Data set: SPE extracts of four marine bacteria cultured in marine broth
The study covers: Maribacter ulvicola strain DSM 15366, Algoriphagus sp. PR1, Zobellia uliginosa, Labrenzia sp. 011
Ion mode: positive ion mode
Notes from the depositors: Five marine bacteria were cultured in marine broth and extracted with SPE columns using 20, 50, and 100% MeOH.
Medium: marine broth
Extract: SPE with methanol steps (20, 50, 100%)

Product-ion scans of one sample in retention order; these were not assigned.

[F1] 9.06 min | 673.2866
673.2868;10000
70.0657;1025
377.1630;577
297.1617;569

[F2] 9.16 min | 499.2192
271.1075;10000
70.0658;6143
462.2677;4338
229.1187;4128
261.1234;3889
337.2532;2612
126.0223;2050
243.1122;2036
463.2712;1862
231.1131;1212

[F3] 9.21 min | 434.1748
285.1595;10000
198.1273;3027
257.1646;2783
250.0428;1366
286.1642;675
121.0649;439
130.0662;439
69.0706;420
116.0710;398
89.9355;384

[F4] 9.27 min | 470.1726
470.1718;10000
186.0194;9590
307.1413;7339
285.1602;2339
198.1276;1666
257.1656;1383
283.1432;554
402.1482;494
237.1370;393
310.1570;392

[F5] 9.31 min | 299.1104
258.1123;10000
299.1092;1844
259.1162;908
230.1174;770
253.1345;449
69.0706;350
70.9065;340
188.0702;218

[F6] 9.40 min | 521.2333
250.1119;10000
182.0496;5044
194.0495;3210
272.1276;3157
226.1224;1538
254.1180;1428
281.0962;1349
69.0704;347
461.2075;347
70.0661;341

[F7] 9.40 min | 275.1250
275.1248;10000
228.1285;9927
256.1235;7173
226.1225;3096
227.1259;2180
257.1265;1001
228.1017;860
229.1325;826
254.1172;801
230.1174;237

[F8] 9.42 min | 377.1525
212.1068;10000
255.1490;2129
377.1558;1151
229.1335;965
242.1177;894
213.1096;876
274.1338;424
71.0322;355
289.1387;233
69.0705;201

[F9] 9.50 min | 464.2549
464.2542;10000
330.1961;2020
242.1179;695
331.1991;288
71.0425;266
262.1352;191
188.1075;58
81.9710;55
245.9657;53
69.0704;52

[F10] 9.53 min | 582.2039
242.1173;10000
341.0919;4146
264.0634;2979
70.0656;823
243.1196;818
192.0422;477
97.0545;474
222.1426;436
89.0604;424
200.1069;421

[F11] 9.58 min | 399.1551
399.1493;10000
268.1326;3311
353.1487;1655
212.1065;667
69.0706;558
265.1317;549
120.0809;362
187.0867;337
144.1221;301

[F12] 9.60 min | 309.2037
309.2030;10000
208.0420;637
281.1301;181
69.0702;168
161.0708;163
292.1005;152
194.0267;139
188.1069;96
115.8382;94
